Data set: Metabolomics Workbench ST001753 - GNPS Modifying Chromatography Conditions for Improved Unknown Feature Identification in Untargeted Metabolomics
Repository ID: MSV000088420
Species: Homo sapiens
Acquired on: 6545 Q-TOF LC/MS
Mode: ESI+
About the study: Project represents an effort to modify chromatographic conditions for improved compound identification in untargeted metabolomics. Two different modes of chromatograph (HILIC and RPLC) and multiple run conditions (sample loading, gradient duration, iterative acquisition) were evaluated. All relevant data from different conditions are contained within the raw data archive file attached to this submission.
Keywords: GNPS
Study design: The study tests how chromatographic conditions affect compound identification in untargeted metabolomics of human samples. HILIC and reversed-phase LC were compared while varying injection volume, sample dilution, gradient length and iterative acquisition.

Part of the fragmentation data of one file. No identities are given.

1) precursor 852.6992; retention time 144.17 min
#Ion m/z;rel. int.
852.693;1000
578.526;137
579.520;136
553.514;120
552.511;88
226.945;63
551.505;59
46.066;54
655.595;38
792.587;37
575.486;37
577.517;37
64.976;28
807.066;25

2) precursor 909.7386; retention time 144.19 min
#Ion m/z;rel. int.
909.746;1000
773.264;53
283.018;52
649.502;50
877.561;44
362.918;35
303.218;23
423.235;22
780.809;20
637.734;19
588.095;18
855.485;17
404.909;16
643.960;15

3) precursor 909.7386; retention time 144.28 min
#Ion m/z;rel. int.
909.747;1000
283.018;102
846.348;27
650.605;26
481.224;25
443.238;22
226.954;17
135.114;14
284.850;13
795.368;11
705.816;10
47.070;10
705.960;10
876.590;10

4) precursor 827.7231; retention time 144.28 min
#Ion m/z;rel. int.
320.878;1000
553.505;670
546.821;600
628.531;588
659.819;316
201.822;282
624.816;266
288.918;262
503.198;213
615.912;211
455.782;202
249.177;193
627.545;189
226.944;180

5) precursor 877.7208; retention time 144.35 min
#Ion m/z;rel. int.
46.065;1000
809.572;258
877.722;247
88.110;222
750.498;205
110.105;171
604.531;166
590.186;124
810.590;123
750.528;92
809.513;78
548.309;58
674.781;51
466.885;47

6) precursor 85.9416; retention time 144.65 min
#Ion m/z;rel. int.
41.039;1000
68.934;325
56.935;276
57.944;97

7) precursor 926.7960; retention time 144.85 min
#Ion m/z;rel. int.
348.938;1000
858.715;949
858.748;798
605.541;684
857.739;600
503.399;598
926.796;587
289.254;405
785.590;398
722.780;389
226.951;388
627.526;369
123.115;367
600.493;346

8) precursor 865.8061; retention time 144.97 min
#Ion m/z;rel. int.
865.803;1000
445.103;428
90.976;402
593.191;325
362.918;285
447.904;277
797.990;213
745.168;158
728.844;153
824.733;100
582.874;85
552.476;80
604.521;72
805.749;70

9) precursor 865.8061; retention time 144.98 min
#Ion m/z;rel. int.
865.807;1000
843.862;268
381.814;208
185.162;193
137.129;156
520.882;149
769.620;101
794.680;92
465.311;74
430.915;74
830.721;73
583.742;68
742.104;46
549.481;42

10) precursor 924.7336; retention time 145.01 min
#Ion m/z;rel. int.
856.740;1000
924.738;103
107.085;75
92.068;69
287.226;62
857.740;57
898.127;54
856.673;53
577.509;44
603.530;43
623.501;42
788.979;37
858.274;34
878.420;31

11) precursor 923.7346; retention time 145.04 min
#Ion m/z;rel. int.
855.740;1000
856.742;257
923.737;135
90.091;38

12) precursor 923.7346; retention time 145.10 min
#Ion m/z;rel. int.
855.737;1000
856.742;360
90.091;60
923.726;46
